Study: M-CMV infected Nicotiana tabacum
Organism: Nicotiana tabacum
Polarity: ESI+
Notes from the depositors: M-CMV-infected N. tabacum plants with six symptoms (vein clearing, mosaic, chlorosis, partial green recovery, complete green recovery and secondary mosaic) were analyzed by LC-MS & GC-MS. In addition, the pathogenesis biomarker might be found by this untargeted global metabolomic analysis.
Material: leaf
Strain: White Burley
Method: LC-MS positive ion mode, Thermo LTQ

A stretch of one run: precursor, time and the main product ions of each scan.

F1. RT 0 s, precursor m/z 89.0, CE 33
[
60.9,146
89.0,1000
]

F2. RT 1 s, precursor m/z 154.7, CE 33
[
95.0,54
108.0,43
108.9,176
109.9,106
111.0,42
112.0,28
112.9,27
119.0,20
121.9,62
123.0,47
126.1,54
127.1,45
135.9,1000
136.8,837
137.9,79
155.0,88
]

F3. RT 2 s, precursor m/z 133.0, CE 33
[
73.0,559
85.9,35
86.8,213
88.8,113
100.9,1000
105.0,38
113.9,66
114.8,94
133.0,150
]

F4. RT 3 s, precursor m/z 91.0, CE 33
[
60.8,56
61.8,73
62.8,32
72.0,7
73.0,61
74.0,23
75.0,2
90.8,1000
]

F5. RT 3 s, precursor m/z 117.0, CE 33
[
60.8,285
69.9,47
71.9,42
73.0,23
73.9,50
75.0,28
83.9,1000
84.9,148
87.8,60
88.8,42
97.9,78
99.0,277
100.0,100
116.9,508
]

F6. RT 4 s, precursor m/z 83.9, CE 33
[
55.0,1
83.8,1000
]

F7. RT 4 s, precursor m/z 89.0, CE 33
[
60.9,156
88.9,1000
]

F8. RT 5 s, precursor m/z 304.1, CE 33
[
111.1,22
199.0,223
285.1,25
286.4,306
287.0,1000
]

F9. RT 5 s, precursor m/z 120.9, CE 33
[
60.9,133
71.8,16
72.7,12
73.8,25
75.7,20
76.8,59
89.0,14
92.0,21
93.0,176
100.9,9
101.9,91
102.8,199
103.8,18
120.9,1000
]

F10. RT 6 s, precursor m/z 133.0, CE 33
[
72.9,553
85.9,34
86.9,211
88.8,31
100.9,1000
103.7,29
113.9,53
114.9,84
133.0,100
]

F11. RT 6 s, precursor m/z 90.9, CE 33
[
60.9,97
62.0,128
62.9,29
72.9,64
91.0,1000
]

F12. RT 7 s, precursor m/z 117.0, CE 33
[
60.9,327
69.8,39
71.9,22
73.9,48
84.0,1000
85.0,170
88.1,54
89.1,44
97.8,78
98.9,272
99.9,92
117.1,518
]

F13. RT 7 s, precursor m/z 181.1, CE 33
[
132.9,608
134.0,1000
135.0,298
135.9,31
149.0,29
161.1,28
162.1,88
163.0,277
164.1,47
]

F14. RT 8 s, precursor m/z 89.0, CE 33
[
60.8,176
88.9,1000
]

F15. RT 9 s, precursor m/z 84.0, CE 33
[
83.1,34
83.9,1000
]

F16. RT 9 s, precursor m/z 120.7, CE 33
[
60.8,161
72.0,16
72.9,12
73.9,23
76.0,28
76.8,71
91.9,10
93.0,162
100.9,8
102.0,76
102.9,131
103.9,29
120.9,1000
]

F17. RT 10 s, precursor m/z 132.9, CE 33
[
72.9,553
85.9,44
86.9,209
88.9,26
100.9,1000
103.9,25
113.9,63
114.9,84
133.0,108
]

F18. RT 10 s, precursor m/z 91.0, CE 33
[
60.8,72
61.9,130
62.8,32
72.9,72
74.0,11
90.7,1000
]

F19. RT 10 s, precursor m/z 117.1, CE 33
[
60.9,371
69.9,42
71.9,27
72.8,22
74.0,56
74.9,28
83.9,1000
84.9,113
88.0,57
89.0,36
97.9,94
98.9,248
99.8,135
117.2,587
]

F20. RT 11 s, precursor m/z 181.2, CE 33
[
132.0,41
132.9,614
134.0,1000
135.0,329
136.0,32
161.0,24
162.0,68
163.0,218
164.1,50
]

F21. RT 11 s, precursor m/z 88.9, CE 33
[
60.8,189
88.8,1000
]

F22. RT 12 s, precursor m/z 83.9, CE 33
[
83.0,33
84.0,1000
]

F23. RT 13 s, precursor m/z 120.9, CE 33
[
60.8,202
65.0,8
71.9,13
73.0,7
74.0,19
75.1,19
75.8,14
76.8,41
88.9,9
92.9,187
101.0,10
102.0,106
102.9,228
104.0,26
120.8,1000
]

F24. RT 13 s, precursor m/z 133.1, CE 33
[
72.9,513
85.9,34
86.9,197
101.0,1000
113.8,48
114.8,60
133.0,98
]

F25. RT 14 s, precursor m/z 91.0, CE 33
[
60.9,65
61.9,74
63.0,19
72.8,55
90.9,1000
]

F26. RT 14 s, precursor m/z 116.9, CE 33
[
55.8,23
59.8,21
60.8,279
70.0,48
72.9,22
73.9,43
83.8,1000
84.9,143
87.9,83
88.9,24
97.9,89
98.9,249
100.0,94
116.9,380
]

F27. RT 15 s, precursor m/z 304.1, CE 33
[
199.1,193
286.9,1000
]

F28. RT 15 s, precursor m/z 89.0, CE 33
[
60.8,150
88.8,1000
]

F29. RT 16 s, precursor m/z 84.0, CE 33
[
83.0,34
83.9,1000
]

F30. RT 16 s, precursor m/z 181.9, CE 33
[
133.0,488
134.0,1000
135.0,434
136.1,63
161.0,22
162.0,35
163.0,51
163.9,230
165.1,24
]

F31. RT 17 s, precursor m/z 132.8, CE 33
[
73.0,540
85.9,63
86.9,196
88.9,28
100.9,1000
103.8,40
104.9,20
113.8,97
114.9,106
133.0,195
]

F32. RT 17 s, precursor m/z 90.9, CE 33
[
60.8,81
61.9,87
62.9,27
72.9,52
90.9,1000
]

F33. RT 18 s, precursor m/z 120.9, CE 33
[
59.0,10
60.8,235
64.9,10
71.7,11
73.9,20
75.0,14
75.7,13
76.8,55
77.8,11
88.9,17
91.9,11
92.9,181
101.0,11
101.8,87
102.9,179
104.0,14
121.0,1000
]

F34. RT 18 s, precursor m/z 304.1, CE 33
[
199.1,166
285.7,43
286.8,1000
]

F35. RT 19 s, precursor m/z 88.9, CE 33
[
60.9,171
88.9,1000
]

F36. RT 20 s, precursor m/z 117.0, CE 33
[
55.9,29
60.9,351
68.9,22
69.8,45
71.9,34
73.9,58
74.9,24
84.0,1000
85.0,115
87.9,54
89.1,45
97.9,74
99.0,255
99.9,101
117.1,549
]

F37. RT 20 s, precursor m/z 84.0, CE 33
[
83.9,1000
]

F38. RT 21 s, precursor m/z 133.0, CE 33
[
73.0,534
85.8,41
86.8,198
100.9,1000
103.9,22
113.8,68
115.0,66
133.0,102
]

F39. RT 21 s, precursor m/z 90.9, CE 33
[
60.8,97
62.0,101
72.8,48
90.9,1000
]

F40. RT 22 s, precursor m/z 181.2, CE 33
[
132.0,33
133.0,558
134.0,1000
135.1,278
136.0,30
161.1,24
162.1,72
163.1,263
164.2,40
]

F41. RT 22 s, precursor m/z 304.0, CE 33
[
199.2,153
285.8,62
286.8,1000
]

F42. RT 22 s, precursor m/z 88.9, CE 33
[
60.9,152
88.9,1000
]

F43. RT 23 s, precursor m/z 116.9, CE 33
[
55.9,21
60.3,30
60.9,212
69.9,54
72.0,33
74.0,47
83.9,1000
84.9,109
87.8,83
89.0,33
97.9,75
98.9,223
99.9,96
117.1,699
]

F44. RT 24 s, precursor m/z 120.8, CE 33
[
60.9,193
71.7,14
73.8,44
75.8,15
76.9,31
77.8,11
89.0,18
92.0,16
92.9,199
94.9,5
101.9,99
102.9,192
103.8,12
121.0,1000
]

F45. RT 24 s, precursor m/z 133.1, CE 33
[
72.8,525
86.1,37
86.9,198
100.9,1000
113.9,49
114.9,63
133.0,101
]

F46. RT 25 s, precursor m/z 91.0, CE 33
[
60.8,65
61.9,112
62.8,24
71.9,12
72.9,52
74.0,11
90.8,1000
]

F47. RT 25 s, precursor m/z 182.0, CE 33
[
133.0,496
134.0,1000
135.0,419
136.0,44
160.9,21
162.0,29
163.0,54
164.0,244
165.0,27
]

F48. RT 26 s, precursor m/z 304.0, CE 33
[
198.5,24
199.2,154
286.1,92
286.8,1000
]

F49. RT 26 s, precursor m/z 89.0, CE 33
[
60.9,201
88.9,1000
]

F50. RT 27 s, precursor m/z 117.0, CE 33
[
55.9,35
60.9,286
70.0,41
71.9,24
73.9,60
74.8,25
83.8,1000
84.9,131
88.0,79
88.9,32
97.9,94
99.0,240
100.0,101
116.9,416
]

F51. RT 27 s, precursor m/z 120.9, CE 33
[
60.0,7
60.9,246
72.2,12
72.9,14
74.1,31
75.0,16
76.7,55
77.9,8
79.0,8
89.0,10
92.2,32
93.0,130
101.0,19
102.1,84
102.9,164
103.9,14
121.0,1000
]

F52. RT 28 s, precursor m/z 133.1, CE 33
[
72.9,574
86.0,47
87.0,179
88.9,21
100.8,1000
113.9,55
114.9,61
133.0,109
]

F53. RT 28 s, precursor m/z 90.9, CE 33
[
60.9,87
61.9,114
72.8,66
73.9,14
90.9,1000
]

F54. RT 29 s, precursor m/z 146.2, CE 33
[
57.8,30
71.9,449
74.9,244
111.9,126
126.9,34
129.0,1000
146.1,50
]

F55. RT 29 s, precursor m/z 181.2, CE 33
[
132.0,22
133.0,612
133.9,1000
135.0,299
136.0,37
149.0,29
161.8,66
163.0,268
164.0,63
]

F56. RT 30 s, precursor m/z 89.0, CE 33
[
60.8,162
89.0,1000
]

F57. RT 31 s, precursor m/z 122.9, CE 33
[
104.3,102
105.0,1000
122.9,293
]

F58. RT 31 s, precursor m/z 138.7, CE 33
[
68.9,381
80.9,48
82.1,39
83.0,61
92.8,785
94.0,104
95.0,121
97.0,72
101.1,23
108.7,67
110.0,91
110.9,121
119.8,294
120.9,1000
121.9,48
127.0,41
129.4,119
138.9,955
]

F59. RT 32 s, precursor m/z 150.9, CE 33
[
123.1,22
133.0,1000
150.9,63
]

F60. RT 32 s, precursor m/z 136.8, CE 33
[
81.0,28
88.7,144
89.9,158
90.7,76
92.9,362
95.0,118
103.9,47
107.9,61
108.9,120
115.9,32
117.7,747
118.8,204
128.2,26
137.0,1000
]

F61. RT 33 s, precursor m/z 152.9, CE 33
[
106.9,23
108.0,31
109.0,29
111.0,22
123.9,93
124.8,41
133.8,1000
134.9,798
136.0,34
152.8,104
]

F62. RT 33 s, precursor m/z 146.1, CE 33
[
58.0,32
71.9,469
75.0,246
111.9,131
114.9,32
129.0,1000
146.1,43
]

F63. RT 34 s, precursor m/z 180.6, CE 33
[
131.9,51
132.9,582
133.9,1000
134.9,347
136.9,24
148.0,235
149.0,31
152.0,53
153.0,62
160.8,32
161.9,262
163.0,160
165.8,45
180.2,24
]

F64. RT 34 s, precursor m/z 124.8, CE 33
[
84.8,43
92.7,68
96.8,23
98.8,35
105.9,107
106.9,1000
114.9,31
124.9,258
]

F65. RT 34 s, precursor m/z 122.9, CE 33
[
103.8,26
104.7,1000
123.0,65
]

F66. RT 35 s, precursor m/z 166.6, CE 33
[
84.7,24
119.8,62
121.0,185
122.1,37
123.0,280
134.0,52
134.9,673
137.9,62
139.1,279
147.1,22
148.2,360
148.9,1000
152.7,72
156.9,48
167.0,104
]

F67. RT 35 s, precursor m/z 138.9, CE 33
[
56.8,45
66.9,45
68.9,173
82.8,47
92.8,687
94.1,74
94.9,74
97.0,37
109.0,37
109.9,72
110.8,114
112.0,27
119.8,173
121.0,1000
122.1,62
126.9,38
129.5,60
139.0,746
]

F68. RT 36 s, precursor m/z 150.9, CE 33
[
132.9,1000
150.9,88
]

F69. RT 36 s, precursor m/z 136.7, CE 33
[
66.9,17
81.0,49
88.8,133
90.0,78
90.8,113
93.0,150
95.1,200
99.9,81
101.0,22
105.1,17
106.9,11
107.8,45
108.9,227
117.8,465
119.0,326
133.9,21
137.0,1000
]

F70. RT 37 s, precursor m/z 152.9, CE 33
[
107.9,29
121.0,31
124.0,69
124.9,22
133.9,883
134.8,1000
136.0,25
152.8,102
]

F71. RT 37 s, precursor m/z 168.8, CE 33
[
122.8,1000
151.0,20
]

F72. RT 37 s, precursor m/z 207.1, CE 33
[
122.8,1000
]

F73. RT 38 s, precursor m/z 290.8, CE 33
[
206.9,1000
]

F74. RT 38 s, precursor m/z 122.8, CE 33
[
104.0,1
122.8,1000
]
